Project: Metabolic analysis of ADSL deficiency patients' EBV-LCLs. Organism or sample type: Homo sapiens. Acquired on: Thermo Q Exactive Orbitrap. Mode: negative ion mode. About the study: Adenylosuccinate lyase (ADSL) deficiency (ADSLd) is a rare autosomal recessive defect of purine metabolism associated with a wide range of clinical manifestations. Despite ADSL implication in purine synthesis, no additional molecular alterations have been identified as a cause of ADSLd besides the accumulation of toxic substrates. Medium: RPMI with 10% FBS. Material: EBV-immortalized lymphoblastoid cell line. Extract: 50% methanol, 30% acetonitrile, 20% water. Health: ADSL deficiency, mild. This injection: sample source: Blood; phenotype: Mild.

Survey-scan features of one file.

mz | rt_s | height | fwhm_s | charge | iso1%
76.970 | 8 | 1.8e5 | 6 | - | -
156.943 | 12 | 7.6e4 | 11 | - | -
125.900 | 14 | 6.4e4 | 25 | - | -
94.993 | 14 | 4.5e4 | 29 | - | -
142.051 | 15 | 1.1e5 | 14 | - | -
146.966 | 16 | 5.2e5 | 56 | - | -
86.000 | 17 | 1.7e5 | 33 | - | -
154.943 | 17 | 4.8e4 | 36 | - | -
188.982 | 20 | 4.6e4 | 13 | - | -
76.970 | 22 | 2.0e5 | 15 | - | -
142.051 | 22 | 1.2e5 | 16 | - | -
73.030 | 25 | 4.8e5 | 16 | - | -
85.030 | 25 | 4.5e5 | 9 | - | -
105.936 | 27 | 3.1e5 | 34 | - | -
132.929 | 29 | 4.4e4 | 67 | - | -
156.943 | 33 | 9.5e4 | 51 | - | -
76.970 | 38 | 2.0e5 | 9 | - | -
85.030 | 39 | 4.0e5 | 10 | - | -
219.144 | 43 | 7.1e4 | 27 | - | -
125.900 | 44 | 8.5e4 | 30 | - | -
78.919 | 45 | 2.3e5 | 36 | - | -
76.970 | 48 | 2.1e5 | 17 | - | -
142.051 | 48 | 9.6e4 | 15 | - | -
176.817 | 49 | 4.4e4 | 43 | - | -
283.079 | 52 | 4.7e4 | 24 | - | -
142.051 | 57 | 1.1e5 | 13 | - | -
94.992 | 57 | 5.2e4 | 17 | - | -
232.925 | 59 | 1.7e5 | 69 | - | -
194.869 | 59 | 7.1e4 | 60 | - | -
85.030 | 61 | 4.2e5 | 27 | - | -
434.856 | 64 | 4.7e4 | 18 | - | -
80.917 | 66 | 2.3e5 | 11 | - | -
219.167 | 66 | 1.2e5 | 14 | - | -
94.984 | 66 | 4.4e4 | 14 | - | -
196.867 | 67 | 5.8e4 | 38 | - | -
214.833 | 67 | 4.6e4 | 10 | - | -
105.936 | 68 | 3.7e5 | 18 | - | -
169.850 | 68 | 2.1e5 | 69 | - | -
212.835 | 68 | 4.7e4 | 36 | - | -
170.997 | 69 | 5.1e5 | 70 | - | -
147.030 | 71 | 6.4e4 | 60 | - | -
243.088 | 71 | 5.4e4 | 44 | - | -
313.130 | 71 | 4.4e4 | 10 | - | -
143.916 | 72 | 3.7e5 | 9 | - | -
136.892 | 72 | 7.1e4 | 8 | - | -
386.183 | 72 | 7.0e4 | 9 | - | -
239.112 | 72 | 5.5e4 | 5 | - | -
244.119 | 72 | 5.1e4 | 9 | - | -
840.577 | 73 | 3.3e5 | 9 | 1 | 50
125.900 | 73 | 2.3e5 | 13 | - | -
808.514 | 73 | 9.4e4 | 5 | - | -
875.567 | 73 | 8.5e4 | 6 | - | -
799.551 | 73 | 7.9e4 | 8 | - | -
801.565 | 73 | 7.5e4 | 6 | - | -
183.103 | 73 | 6.2e4 | 9 | - | -
666.062 | 73 | 5.9e4 | 5 | - | -
271.119 | 73 | 4.8e4 | 22 | - | -
773.535 | 74 | 5.6e5 | 10 | - | -
775.551 | 74 | 4.9e5 | 12 | - | -
810.531 | 74 | 4.2e5 | 9 | 1 | 52
673.482 | 74 | 3.8e5 | 14 | - | -
833.520 | 74 | 3.5e5 | 9 | - | -
758.499 | 74 | 2.6e5 | 9 | - | -
465.305 | 74 | 2.1e5 | 8 | - | -
535.284 | 74 | 2.1e5 | 6 | - | -
489.278 | 74 | 1.9e5 | 8 | - | -
745.505 | 74 | 1.9e5 | 8 | - | -
842.593 | 74 | 1.6e5 | 9 | 1 | 52
720.497 | 74 | 1.6e5 | 11 | - | -
273.128 | 74 | 1.3e5 | 10 | - | -
800.549 | 74 | 1.2e5 | 8 | - | -
873.551 | 74 | 1.2e5 | 6 | - | -
807.504 | 74 | 1.0e5 | 5 | - | -
771.519 | 74 | 7.1e4 | 8 | - | -
87.618 | 74 | 5.4e4 | 5 | - | -
425.259 | 76 | 6.1e5 | 11 | 1 | 25
859.536 | 76 | 3.8e5 | 9 | 1 | 60
857.520 | 76 | 3.0e5 | 10 | 1 | 48
740.525 | 76 | 2.9e5 | 15 | - | -
469.285 | 76 | 2.8e5 | 10 | 1 | 30
772.530 | 76 | 2.8e5 | 19 | - | -
770.571 | 76 | 2.5e5 | 24 | - | -
421.227 | 76 | 2.5e5 | 10 | - | -
732.483 | 76 | 2.4e5 | 10 | 1 | 40
393.769 | 76 | 2.0e5 | 8 | 2 | 46
802.564 | 76 | 1.8e5 | 12 | 1 | 41
513.311 | 76 | 1.7e5 | 10 | - | -
719.489 | 76 | 1.5e5 | 9 | - | -
721.504 | 76 | 1.4e5 | 10 | - | -
699.499 | 76 | 1.4e5 | 10 | 1 | 57
365.237 | 76 | 1.2e5 | 10 | - | -
647.466 | 76 | 1.2e5 | 7 | - | -
557.337 | 76 | 1.2e5 | 5 | - | -
529.306 | 76 | 1.1e5 | 9 | - | -
881.521 | 76 | 1.0e5 | 5 | - | -
390.269 | 76 | 1.0e5 | 7 | - | -
365.343 | 76 | 8.8e4 | 10 | - | -
319.231 | 76 | 8.6e4 | 9 | - | -
441.253 | 77 | 4.5e5 | 11 | - | -
485.279 | 77 | 2.3e5 | 10 | - | -
305.216 | 77 | 2.2e5 | 10 | - | -
645.451 | 77 | 1.9e5 | 24 | 1 | 50
896.603 | 77 | 1.4e5 | 20 | - | -
333.208 | 77 | 1.3e5 | 11 | - | -
349.242 | 77 | 1.1e5 | 7 | - | -
323.190 | 77 | 1.1e5 | 10 | - | -
373.170 | 77 | 8.5e4 | 10 | - | -
774.545 | 78 | 6.1e5 | 19 | - | -
768.558 | 78 | 5.6e5 | 16 | 1 | 44
528.418 | 78 | 5.5e5 | 10 | 1 | 26
279.164 | 78 | 4.1e5 | 9 | - | -
714.509 | 78 | 3.8e5 | 19 | 1 | 34
291.200 | 78 | 3.6e5 | 9 | - | -
700.530 | 78 | 3.4e5 | 15 | 1 | 33
752.559 | 78 | 2.9e5 | 14 | - | -
700.438 | 78 | 2.1e5 | 10 | 1 | 45
873.608 | 78 | 1.9e5 | 21 | - | -
871.592 | 78 | 1.7e5 | 21 | - | -
96.959 | 78 | 1.6e5 | 6 | - | -
714.453 | 78 | 1.5e5 | 6 | - | -
327.149 | 78 | 1.3e5 | 6 | - | -
355.322 | 78 | 1.2e5 | 9 | - | -
267.233 | 78 | 1.2e5 | 16 | - | -
79.956 | 78 | 1.2e5 | 7 | - | -
96.960 | 78 | 1.1e5 | 9 | - | -
313.239 | 78 | 1.1e5 | 7 | - | -
388.253 | 78 | 9.5e4 | 10 | - | -
253.218 | 79 | 5.4e5 | 14 | - | -
776.559 | 79 | 4.2e5 | 16 | 1 | 53
321.221 | 79 | 2.9e5 | 10 | - | -
655.423 | 79 | 2.2e5 | 12 | 1 | 43
556.449 | 79 | 2.1e5 | 12 | - | -
534.489 | 79 | 1.7e5 | 10 | 1 | 38
279.127 | 79 | 1.7e5 | 6 | - | -
674.486 | 79 | 1.5e5 | 15 | - | -
644.600 | 79 | 1.4e5 | 11 | - | -
741.528 | 79 | 1.4e5 | 16 | - | -
771.575 | 79 | 1.3e5 | 22 | - | -
637.506 | 79 | 1.2e5 | 7 | - | -
307.265 | 79 | 1.0e5 | 11 | - | -
728.561 | 79 | 1.0e5 | 21 | - | -
844.573 | 81 | 5.3e5 | 16 | 1 | 51
764.523 | 81 | 4.9e5 | 16 | 1 | 51
688.494 | 81 | 3.0e5 | 16 | 1 | 43
269.249 | 81 | 2.9e5 | 12 | - | -
804.578 | 81 | 2.7e5 | 19 | 1 | 50
269.212 | 81 | 2.7e5 | 10 | - | -
842.557 | 81 | 2.6e5 | 20 | 1 | 65
249.150 | 81 | 2.6e5 | 15 | - | -
738.510 | 81 | 2.3e5 | 12 | 1 | 52
299.260 | 81 | 2.3e5 | 12 | - | -
684.428 | 81 | 2.1e5 | 9 | - | -
780.578 | 81 | 1.9e5 | 22 | - | -
726.545 | 81 | 1.8e5 | 11 | - | -
326.234 | 81 | 1.4e5 | 10 | - | -
894.589 | 81 | 1.4e5 | 17 | 1 | 56
730.540 | 81 | 1.4e5 | 16 | - | -
248.080 | 81 | 1.3e5 | 6 | - | -
804.541 | 81 | 9.4e4 | 7 | - | -
671.467 | 81 | 9.3e4 | 16 | - | -
240.059 | 81 | 8.5e4 | 19 | - | -
828.578 | 81 | 8.4e4 | 7 | - | -
91.177 | 81 | 5.8e4 | 10 | - | -
251.096 | 82 | 5.2e5 | 7 | - | -
241.218 | 82 | 4.1e5 | 12 | - | -
806.557 | 82 | 3.0e5 | 20 | 1 | 40
868.573 | 82 | 2.6e5 | 16 | 1 | 63
297.244 | 82 | 2.5e5 | 11 | - | -
213.186 | 82 | 2.2e5 | 11 | - | -
686.422 | 82 | 2.1e5 | 9 | 1 | 67
209.085 | 82 | 2.0e5 | 7 | - | -
239.129 | 82 | 1.6e5 | 26 | - | -
816.542 | 82 | 1.6e5 | 14 | - | -
866.556 | 82 | 1.4e5 | 14 | 1 | 64
753.562 | 82 | 1.2e5 | 14 | - | -
327.255 | 82 | 1.0e5 | 7 | - | -
672.405 | 82 | 9.5e4 | 5 | - | -
295.228 | 82 | 8.6e4 | 7 | - | -
91.179 | 82 | 8.4e4 | 7 | - | -
239.060 | 83 | 5.8e5 | 19 | - | -
870.589 | 83 | 4.0e5 | 20 | - | -
874.619 | 83 | 3.1e5 | 24 | 1 | 55
93.564 | 83 | 3.0e5 | 16 | - | -
811.500 | 83 | 2.5e5 | 12 | 1 | 50
271.228 | 83 | 2.4e5 | 11 | - | -
313.079 | 83 | 2.2e5 | 15 | - | -
834.588 | 83 | 1.9e5 | 21 | 1 | 55
388.157 | 83 | 1.5e5 | 15 | - | -
646.615 | 83 | 1.4e5 | 12 | - | -
207.139 | 83 | 1.3e5 | 16 | - | -
781.544 | 83 | 1.2e5 | 12 | - | -
873.672 | 83 | 1.1e5 | 21 | - | -
396.227 | 83 | 9.7e4 | 10 | - | -
256.192 | 83 | 8.3e4 | 7 | - | -
619.435 | 83 | 7.8e4 | 15 | - | -
872.604 | 84 | 3.8e5 | 21 | - | -
806.593 | 84 | 3.3e5 | 21 | 1 | 56
269.140 | 84 | 2.2e5 | 14 | - | -
860.608 | 84 | 2.0e5 | 16 | - | -
311.187 | 84 | 1.9e5 | 7 | - | -
315.254 | 84 | 1.8e5 | 7 | - | -
830.593 | 84 | 1.6e5 | 14 | 1 | 43
358.213 | 84 | 1.6e5 | 14 | - | -
283.155 | 84 | 1.2e5 | 21 | - | -
780.541 | 84 | 1.1e5 | 20 | - | -
832.609 | 84 | 9.9e4 | 14 | - | -
597.305 | 84 | 9.1e4 | 9 | - | -
253.145 | 86 | 4.2e5 | 12 | 1 | 19
193.100 | 86 | 2.3e5 | 6 | - | -
599.321 | 86 | 2.0e5 | 12 | 1 | 37
374.320 | 86 | 1.8e5 | 10 | - | -
223.029 | 86 | 1.7e5 | 22 | - | -
130.931 | 86 | 1.4e5 | 68 | - | -
209.155 | 86 | 9.6e4 | 6 | - | -
434.267 | 86 | 9.2e4 | 14 | - | -
808.569 | 86 | 8.7e4 | 14 | - | -
197.155 | 86 | 7.9e4 | 6 | - | -
761.550 | 86 | 6.9e4 | 11 | - | -
205.160 | 87 | 3.3e5 | 16 | - | -
482.255 | 87 | 1.5e5 | 15 | 2 | 57
213.150 | 87 | 1.4e5 | 10 | - | -
832.572 | 87 | 1.2e5 | 24 | - | -
410.223 | 87 | 1.1e5 | 44 | - | -
114.936 | 87 | 1.1e5 | 97 | - | -
289.179 | 87 | 8.4e4 | 11 | - | -
374.443 | 87 | 7.4e4 | 9 | - | -
856.608 | 87 | 7.2e4 | 9 | - | -
480.310 | 88 | 4.1e5 | 11 | 1 | 30
125.900 | 88 | 2.9e5 | 20 | - | -
211.134 | 88 | 2.6e5 | 12 | - | -
464.315 | 88 | 1.7e5 | 11 | - | -
498.291 | 88 | 1.6e5 | 10 | - | -
241.145 | 88 | 1.1e5 | 14 | - | -
854.594 | 88 | 9.3e4 | 21 | - | -
329.234 | 88 | 7.8e4 | 7 | - | -
273.134 | 89 | 2.2e5 | 9 | - | -
582.342 | 89 | 2.1e5 | 11 | - | -
708.345 | 89 | 2.0e5 | 7 | - | -
330.172 | 89 | 9.6e4 | 15 | - | -
166.040 | 89 | 9.1e4 | 26 | - | -
229.145 | 89 | 7.4e4 | 15 | - | -
462.300 | 89 | 6.8e4 | 10 | - | -
436.284 | 91 | 2.6e5 | 10 | - | -
584.358 | 91 | 2.4e5 | 11 | 1 | 28
155.108 | 91 | 1.5e5 | 24 | - | -
173.118 | 91 | 1.5e5 | 15 | - | -
478.295 | 91 | 1.1e5 | 12 | - | -
211.098 | 91 | 1.1e5 | 14 | - | -
374.325 | 91 | 1.1e5 | 22 | - | -
197.118 | 91 | 9.3e4 | 9 | - | -
169.123 | 91 | 8.2e4 | 34 | - | -
199.007 | 91 | 8.1e4 | 7 | - | -
466.331 | 91 | 7.3e4 | 7 | - | -
242.176 | 92 | 4.6e5 | 6 | - | -
198.059 | 92 | 3.2e5 | 10 | - | -
307.112 | 92 | 2.4e5 | 6 | - | -
273.098 | 92 | 1.8e5 | 14 | - | -
452.279 | 92 | 1.2e5 | 7 | - | -
448.308 | 92 | 9.9e4 | 6 | - | -
253.108 | 92 | 9.1e4 | 15 | - | -
556.326 | 93 | 3.4e5 | 11 | 1 | 38
185.118 | 93 | 1.5e5 | 15 | - | -
255.124 | 93 | 1.2e5 | 20 | - | -
317.161 | 93 | 1.1e5 | 7 | - | -
483.262 | 93 | 1.0e5 | 15 | - | -
329.161 | 93 | 8.6e4 | 10 | - | -
151.076 | 93 | 7.2e4 | 24 | - | -
99.020 | 93 | 5.1e4 | 11 | - | -
155.071 | 94 | 2.2e5 | 36 | - | -
229.108 | 94 | 1.9e5 | 11 | - | -
287.150 | 94 | 7.4e4 | 7 | - | -
271.155 | 94 | 7.1e4 | 7 | - | -
254.221 | 96 | 9.3e4 | 17 | - | -
738.507 | 96 | 8.2e4 | 15 | - | -
187.007 | 96 | 7.8e4 | 17 | - | -
542.347 | 96 | 7.2e4 | 6 | - | -
241.108 | 97 | 2.0e5 | 11 | - | -
271.119 | 97 | 1.8e5 | 15 | - | -
341.281 | 97 | 1.5e5 | 5 | - | -
257.140 | 97 | 1.4e5 | 12 | - | -
239.093 | 97 | 1.3e5 | 14 | - | -
167.071 | 97 | 1.2e5 | 15 | - | -
225.077 | 97 | 1.1e5 | 11 | - | -
173.082 | 97 | 1.0e5 | 19 | - | -
181.087 | 97 | 9.8e4 | 12 | - | -
260.129 | 97 | 9.5e4 | 16 | - | -
139.076 | 97 | 8.6e4 | 30 | - | -
612.376 | 97 | 8.5e4 | 6 | - | -
213.113 | 97 | 7.6e4 | 11 | - | -
341.161 | 97 | 6.6e4 | 11 | - | -
215.093 | 98 | 5.6e5 | 7 | - | -
236.093 | 98 | 4.7e5 | 4 | - | -
185.082 | 98 | 4.1e5 | 11 | - | -
243.087 | 98 | 3.4e5 | 7 | - | -
213.077 | 98 | 3.3e5 | 6 | - | -
227.093 | 98 | 2.6e5 | 10 | - | -
243.124 | 98 | 2.3e5 | 22 | - | -
257.103 | 98 | 2.3e5 | 10 | - | -
187.098 | 98 | 2.0e5 | 16 | - | -
259.119 | 98 | 2.0e5 | 12 | - | -
199.098 | 98 | 1.9e5 | 15 | - | -
227.129 | 98 | 1.9e5 | 15 | - | -
226.109 | 98 | 1.8e5 | 7 | - | -
301.130 | 98 | 1.6e5 | 12 | - | -
287.114 | 98 | 1.6e5 | 11 | - | -
267.124 | 98 | 1.6e5 | 7 | - | -
315.145 | 98 | 1.5e5 | 16 | - | -
299.150 | 98 | 1.5e5 | 24 | - | -
283.119 | 98 | 1.5e5 | 14 | - | -
269.103 | 98 | 1.3e5 | 16 | - | -
217.108 | 98 | 1.3e5 | 6 | - | -
197.082 | 98 | 1.3e5 | 17 | - | -
223.109 | 98 | 1.3e5 | 16 | - | -
297.135 | 98 | 1.3e5 | 15 | - | -
285.135 | 98 | 1.2e5 | 15 | - | -
299.114 | 98 | 1.2e5 | 10 | - | -
241.072 | 98 | 1.2e5 | 11 | - | -
169.051 | 98 | 1.2e5 | 10 | - | -
303.233 | 98 | 1.2e5 | 40 | - | -
211.061 | 98 | 1.1e5 | 7 | - | -
183.103 | 98 | 1.1e5 | 15 | - | -
201.113 | 98 | 1.1e5 | 16 | - | -
159.103 | 98 | 1.0e5 | 17 | - | -
225.113 | 98 | 1.0e5 | 15 | - | -
312.146 | 98 | 1.0e5 | 5 | - | -
331.140 | 98 | 1.0e5 | 7 | - | -
317.125 | 98 | 9.9e4 | 6 | - | -
261.098 | 98 | 9.5e4 | 9 | - | -
329.125 | 98 | 9.4e4 | 25 | - | -
327.145 | 98 | 9.3e4 | 12 | - | -
145.087 | 98 | 8.8e4 | 31 | - | -
325.130 | 98 | 8.3e4 | 9 | - | -
153.056 | 98 | 7.3e4 | 29 | - | -
116.960 | 98 | 6.2e4 | 36 | - | -
188.093 | 99 | 6.3e5 | 9 | - | -
245.103 | 99 | 5.8e5 | 6 | - | -
156.067 | 99 | 4.6e5 | 7 | - | -
186.114 | 99 | 3.9e5 | 5 | - | -
231.087 | 99 | 3.5e5 | 7 | - | -
187.061 | 99 | 3.1e5 | 16 | - | -
170.082 | 99 | 3.0e5 | 5 | - | -
199.061 | 99 | 3.0e5 | 7 | - | -
142.051 | 99 | 2.2e5 | 27 | - | -
233.103 | 99 | 2.1e5 | 5 | - | -
242.104 | 99 | 2.1e5 | 12 | - | -
215.056 | 99 | 2.1e5 | 20 | - | -
229.072 | 99 | 2.1e5 | 12 | - | -
310.130 | 99 | 1.8e5 | 9 | - | -
158.082 | 99 | 1.8e5 | 10 | - | -
185.046 | 99 | 1.8e5 | 14 | - | -
99.926 | 99 | 1.8e5 | 24 | - | -
259.082 | 99 | 1.7e5 | 9 | - | -
255.088 | 99 | 1.7e5 | 12 | - | -
313.130 | 99 | 1.4e5 | 11 | - | -
203.093 | 99 | 1.4e5 | 6 | - | -
247.119 | 99 | 1.4e5 | 5 | - | -
296.114 | 99 | 1.4e5 | 6 | - | -
217.072 | 99 | 1.3e5 | 14 | - | -
240.124 | 99 | 1.3e5 | 6 | - | -
215.129 | 99 | 1.3e5 | 6 | - | -
183.066 | 99 | 1.1e5 | 12 | - | -
295.119 | 99 | 1.1e5 | 6 | - | -
203.056 | 99 | 1.1e5 | 15 | - | -
240.088 | 99 | 1.1e5 | 21 | - | -
271.082 | 99 | 1.0e5 | 14 | - | -
219.088 | 99 | 1.0e5 | 11 | - | -
141.056 | 99 | 9.8e4 | 29 | - | -
172.098 | 99 | 9.7e4 | 7 | - | -
285.098 | 99 | 8.9e4 | 22 | - | -
188.035 | 99 | 8.8e4 | 9 | - | -
205.072 | 99 | 8.1e4 | 16 | - | -
155.035 | 99 | 8.0e4 | 20 | - | -
198.077 | 99 | 7.8e4 | 7 | - | -
297.098 | 99 | 6.6e4 | 11 | - | -
140.072 | 101 | 5.3e5 | 25 | - | -
85.030 | 101 | 5.1e5 | 47 | - | -
176.039 | 101 | 4.5e5 | 6 | - | -
184.061 | 101 | 3.9e5 | 21 | - | -
244.119 | 101 | 3.3e5 | 16 | - | -
247.082 | 101 | 2.5e5 | 11 | - | -
207.087 | 101 | 2.1e5 | 6 | - | -
311.114 | 101 | 1.8e5 | 9 | - | -
143.035 | 101 | 1.7e5 | 36 | - | -
189.077 | 101 | 1.6e5 | 21 | - | -
234.098 | 101 | 8.7e4 | 9 | - | -
186.077 | 101 | 8.3e4 | 14 | - | -
146.046 | 101 | 8.1e4 | 17 | - | -
111.009 | 101 | 7.0e4 | 20 | - | -
282.099 | 101 | 6.7e4 | 9 | - | -
193.072 | 102 | 2.8e5 | 19 | - | -
164.035 | 102 | 2.5e5 | 27 | - | -
175.061 | 102 | 2.4e5 | 24 | - | -
191.083 | 102 | 1.4e5 | 7 | - | -
189.040 | 102 | 8.0e4 | 19 | - | -
143.916 | 103 | 5.4e5 | 25 | - | -
144.916 | 103 | 9.2e4 | 12 | - | -
187.905 | 103 | 8.7e4 | 7 | - | -
254.221 | 103 | 8.2e4 | 22 | - | -
172.062 | 103 | 7.7e4 | 20 | - | -
147.066 | 103 | 7.4e4 | 15 | - | -
